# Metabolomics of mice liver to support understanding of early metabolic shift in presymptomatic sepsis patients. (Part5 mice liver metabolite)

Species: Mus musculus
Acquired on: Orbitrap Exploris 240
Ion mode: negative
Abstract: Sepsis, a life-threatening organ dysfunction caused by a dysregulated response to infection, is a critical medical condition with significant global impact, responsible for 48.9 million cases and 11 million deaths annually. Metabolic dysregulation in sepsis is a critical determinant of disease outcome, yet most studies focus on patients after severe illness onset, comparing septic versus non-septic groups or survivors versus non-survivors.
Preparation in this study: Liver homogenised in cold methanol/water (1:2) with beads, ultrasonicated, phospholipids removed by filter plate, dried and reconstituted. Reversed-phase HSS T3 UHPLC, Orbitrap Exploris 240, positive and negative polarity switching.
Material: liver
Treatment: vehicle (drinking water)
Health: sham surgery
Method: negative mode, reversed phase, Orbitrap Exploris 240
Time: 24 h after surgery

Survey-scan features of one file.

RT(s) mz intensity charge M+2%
345 223.902 7.8e4 - -
345 199.899 7.8e4 - -
345 157.899 6.2e4 - -
346 255.822 1.1e5 - -
346 257.819 1.0e5 - -
346 267.848 5.2e4 - -
347 279.135 6.5e4 - -
347 358.198 4.1e4 - -
347 259.816 3.8e4 - -
347 378.945 1.3e5 - -
347 380.942 1.2e5 - -
347 259.130 1.1e5 - -
347 288.067 1.1e5 - -
347 172.830 9.5e4 - -
347 329.998 6.8e4 - -
347 385.008 6.2e4 - -
347 212.882 5.6e4 - -
347 301.026 4.7e4 - -
347 421.209 4.3e4 - -
347 371.948 3.3e4 - -
348 317.020 1.9e5 - -
348 235.109 1.8e5 - -
348 345.973 1.8e5 - -
348 272.023 1.6e5 - -
348 318.029 1.2e5 - -
348 309.997 1.0e5 - -
348 417.953 1.0e5 - -
348 286.091 1.0e5 - -
348 407.924 7.3e4 - -
348 304.996 7.0e4 - -
348 365.974 6.0e4 - -
348 386.015 6.0e4 - -
348 367.003 5.5e4 - -
348 402.979 5.5e4 - -
348 146.082 4.6e4 - -
348 244.100 4.4e4 - -
348 346.962 4.3e4 - -
349 247.112 8.2e4 - -
349 98.907 4.2e4 - -
351 168.836 1.1e5 - -
351 245.114 7.9e4 - -
351 133.907 6.1e4 - -
351 657.358 5.7e4 - -
352 221.093 1.6e5 - -
352 346.047 1.2e5 - -
352 336.018 1.2e5 - -
352 325.989 9.1e4 - -
352 371.230 8.8e4 - -
352 327.986 6.6e4 - -
352 301.050 4.5e4 - -
353 330.052 5.9e4 - -
353 285.909 4.8e4 - -
354 302.161 8.7e4 - -
354 226.900 4.5e4 - -
354 210.885 5.8e4 - -
355 318.798 5.2e4 - -
355 252.830 3.2e4 - -
356 123.902 1.3e5 - -
356 148.879 1.0e5 - -
356 228.846 9.4e4 - -
356 133.907 8.3e4 - -
356 497.237 5.7e4 - -
356 185.875 4.1e4 - -
357 374.172 1.7e5 - -
357 238.875 1.3e5 - -
357 311.107 3.9e4 - -
358 170.833 1.6e5 - -
358 538.165 8.8e4 - -
358 678.277 4.3e4 - -
361 141.868 6.1e4 - -
361 174.829 4.7e4 - -
361 130.087 4.5e4 - -
362 582.191 1.5e5 - -
362 300.193 7.1e4 - -
363 227.140 7.9e4 - -
363 159.869 4.9e4 - -
363 233.096 1.4e5 - -
363 297.827 5.8e4 - -
363 199.887 4.5e4 - -
363 171.879 3.3e4 - -
364 293.151 1.9e5 - -
365 231.871 1.0e5 - -
365 275.880 5.5e4 - -
365 498.785 3.3e4 - -
365 171.012 6.7e4 - -
365 279.905 6.0e4 - -
365 150.876 3.9e4 - -
366 334.144 4.1e4 - -
367 292.130 9.8e4 - -
367 316.801 7.5e4 - -
367 158.847 4.4e4 - -
368 686.908 1.5e5 2 -
368 221.093 1.3e5 - -
368 406.050 5.7e4 - -
369 298.835 5.0e4 - -
369 315.117 4.4e4 - -
369 348.005 1.5e5 - -
369 349.013 1.4e5 - -
369 271.070 4.9e4 - -
370 293.151 2.1e5 - -
370 374.078 9.9e4 - -
370 364.049 8.6e4 - -
370 385.257 7.2e4 - -
370 354.020 5.9e4 - -
371 238.858 1.5e5 - -
371 145.051 7.9e4 - -
371 190.054 1.3e5 - -
371 243.033 4.6e4 - -
371 130.875 4.4e4 - -
372 380.031 8.2e4 - -
372 370.002 7.4e4 - -
372 359.973 5.8e4 - -
372 117.056 4.8e4 - -
373 265.877 4.2e4 - -
373 187.861 2.1e5 - -
373 153.900 1.3e5 - -
373 210.867 6.7e4 - -
373 129.056 3.4e4 - -
374 308.864 6.9e4 - -
374 242.852 5.4e4 - -
374 187.842 5.0e4 - -
375 261.128 1.1e5 - -
375 191.843 3.9e4 - -
376 201.889 1.4e5 - -
376 133.907 6.6e4 - -
376 285.853 3.3e4 - -
377 223.902 5.1e4 - -
377 185.884 4.3e4 - -
377 239.903 1.7e5 - -
377 279.099 1.3e5 - -
377 261.088 7.5e4 - -
378 311.943 1.0e5 - -
378 328.827 9.4e4 - -
378 301.914 8.8e4 - -
378 303.913 6.6e4 - -
378 291.885 4.4e4 - -
378 273.146 3.6e4 - -
379 158.082 7.3e4 - -
379 134.875 4.8e4 - -
379 369.178 3.9e4 - -
379 366.046 1.5e5 - -
379 356.018 1.4e5 - -
379 189.858 1.4e5 - -
379 197.890 1.4e5 - -
379 329.081 1.1e5 - -
379 297.143 7.8e4 - -
379 407.194 6.4e4 - -
379 331.081 5.7e4 - -
379 319.052 4.9e4 - -
379 178.904 3.8e4 - -
380 293.151 6.7e4 - -
382 290.115 1.0e5 - -
382 195.874 7.9e4 - -
382 165.019 7.2e4 - -
382 676.325 4.5e4 - -
382 193.877 1.9e5 - -
382 240.855 9.3e4 - -
382 174.865 4.6e4 - -
382 143.865 3.9e4 - -
382 340.836 3.4e4 - -
383 263.140 1.2e5 - -
383 250.884 5.8e4 - -
383 121.029 4.7e4 - -
384 169.925 6.3e4 - -
384 235.858 6.1e4 - -
384 136.872 4.8e4 - -
384 193.839 4.8e4 - -
385 203.886 7.3e4 - -
385 206.855 3.9e4 - -
386 304.130 1.1e5 - -
386 157.899 6.9e4 - -
386 289.934 6.5e4 - -
386 158.908 4.7e4 - -
386 233.861 9.4e4 - -
386 224.895 9.4e4 - -
387 178.880 6.0e4 - -
388 377.041 2.2e5 - -
388 358.981 2.1e5 - -
388 331.036 1.3e5 - -
388 213.964 1.2e5 - -
388 321.007 1.1e5 - -
388 369.009 1.0e5 - -
388 158.082 5.6e4 - -
388 330.203 8.1e4 - -
388 204.897 5.7e4 - -
388 155.897 4.9e4 - -
388 207.976 4.6e4 - -
388 321.872 3.3e4 - -
389 248.887 1.6e5 - -
390 269.975 6.3e4 - -
390 406.050 6.0e4 - -
390 159.897 3.5e4 - -
390 736.837 3.3e4 - -
391 644.306 7.5e4 - -
391 271.166 5.8e4 - -
392 398.034 1.8e5 - -
392 544.299 9.0e4 - -
392 331.128 7.5e4 - -
392 257.049 4.8e4 - -
392 321.911 1.3e5 - -
